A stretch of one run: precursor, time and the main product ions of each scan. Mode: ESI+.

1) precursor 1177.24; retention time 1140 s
629.2086 (12), 630.2089 (9), 938.7068 (10), 939.3679 (100), 940.3391 (96), 941.4337 (27)

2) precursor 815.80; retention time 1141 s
319.1372 (17), 387.2822 (18), 459.4691 (16), 479.2443 (17), 501.4985 (23), 526.4658 (24), 536.4787 (17), 539.3466 (18), 583.1340 (21), 613.6339 (20), 619.5768 (16), 620.5002 (21), 621.2029 (22), 622.4319 (17), 623.6376 (33), 634.3029 (28), 635.4470 (25), 636.4742 (43), 642.1263 (19), 652.5208 (45), 653.6685 (29), 658.8685 (17), 716.4530 (31), 717.5253 (19), 718.5065 (22), 719.4234 (25), 734.5517 (17), 736.2990 (17), 750.1357 (19), 779.4232 (23), 782.2805 (26), 783.2319 (18), 787.3882 (17), 796.4954 (100), 797.5632 (67), 798.5535 (36)

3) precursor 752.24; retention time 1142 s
275.2584 (7), 285.3250 (5), 354.2920 (42), 355.2963 (32), 388.2914 (6), 425.3160 (17), 453.0372 (6), 486.4403 (6), 552.5618 (7), 554.5330 (33), 557.6561 (7), 570.4039 (24), 571.4664 (37), 572.4290 (48), 579.4156 (8), 581.2066 (7), 588.7426 (9), 589.5131 (11), 590.4586 (15), 610.6011 (6), 627.3906 (7), 635.5113 (8), 652.5519 (6), 654.4470 (26), 655.4086 (11), 672.5634 (10), 673.4324 (6), 679.2917 (6), 686.2703 (7), 715.1276 (9), 716.0168 (5), 716.9549 (7), 719.1967 (6), 732.5368 (26), 733.4284 (100), 734.2723 (64)

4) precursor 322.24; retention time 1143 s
113.0299 (4), 114.0589 (9), 208.1068 (8), 209.1073 (100), 210.1224 (13), 226.1116 (16)

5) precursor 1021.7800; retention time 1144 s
350.3503 (9), 368.2612 (13), 406.4393 (6), 444.2535 (7), 457.1365 (7), 509.2440 (51), 510.3254 (39), 511.3773 (12), 523.3618 (6), 562.2905 (6), 591.4999 (9), 623.7122 (8), 624.5337 (100), 625.6044 (49), 630.2827 (6), 652.4833 (8), 678.8049 (7), 683.2457 (10), 701.2128 (10), 710.2078 (7), 742.2290 (32), 743.1773 (26), 744.1658 (17), 757.7289 (6), 764.6197 (8), 765.4355 (6), 878.5581 (13), 987.8337 (6), 988.5381 (7), 992.2574 (17), 993.2709 (6), 1002.4746 (19), 1003.5255 (17), 1004.5640 (14), 1008.5219 (6), 1020.0594 (9)

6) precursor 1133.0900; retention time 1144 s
629.2458 (9), 937.3658 (18), 938.5508 (31), 939.3721 (100), 1101.2498 (4)

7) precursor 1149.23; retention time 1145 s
519.0970 (4), 537.2196 (13), 577.5065 (3), 803.5569 (5), 849.4481 (6), 875.4406 (5), 922.4042 (4), 953.3804 (83), 954.3600 (85), 955.3921 (100), 1115.1284 (11), 1116.2205 (11), 1117.3340 (7), 1129.3921 (3), 1130.3529 (8), 1131.5548 (17)

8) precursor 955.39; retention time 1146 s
554.1387 (5), 555.1668 (22), 625.2249 (16), 626.0845 (25), 627.2145 (100), 643.0662 (11), 644.1935 (22), 645.1580 (39), 675.1802 (13), 676.1732 (29), 677.2348 (25)

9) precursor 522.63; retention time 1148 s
268.2185 (3), 270.2959 (83), 298.3127 (100), 392.4290 (9), 495.1455 (3), 504.3310 (3), 505.3710 (25), 508.1688 (6)

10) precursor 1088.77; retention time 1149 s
481.2233 (24), 482.2749 (8), 485.2551 (8), 499.3236 (8), 501.3596 (12), 509.1326 (30), 511.2337 (20), 512.2883 (11), 513.2018 (17), 525.2336 (8), 527.2709 (31), 529.3558 (16), 531.2930 (12), 543.2300 (17), 545.2907 (18), 546.7434 (10), 555.9760 (11), 559.3506 (17), 561.2550 (21), 563.3271 (9), 763.2648 (11), 764.3662 (8), 776.5804 (10), 808.7729 (11), 893.3320 (32), 1027.6101 (9), 1043.4357 (17), 1051.4753 (8), 1055.2136 (61), 1056.3325 (13), 1059.4275 (15), 1060.5040 (11), 1068.8812 (41), 1069.5051 (100), 1070.4021 (57), 1071.4402 (29)

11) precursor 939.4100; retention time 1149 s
556.2312 (5), 627.2038 (20), 628.3942 (14), 629.2217 (100), 630.2001 (14), 659.1752 (4), 661.2127 (10)

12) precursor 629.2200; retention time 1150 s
555.1337 (11), 556.1594 (100), 557.1580 (31), 597.1492 (3)

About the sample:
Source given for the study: Uncultured marine microbial community
Instrument: LTQ
Study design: Intact polar lipids were extracted from marine particulate organic matter collected in the water column of a Pacific Ocean trench region. Runs are labelled by sampling depth and ionization mode.
Material: marine particulate organic matter
Extract: intact polar lipids
Setting: water column depth 140 m
Method: positive ionization, LTQ
Title: Intact Polar Lipids from Marine Particulate Org Surface
Repository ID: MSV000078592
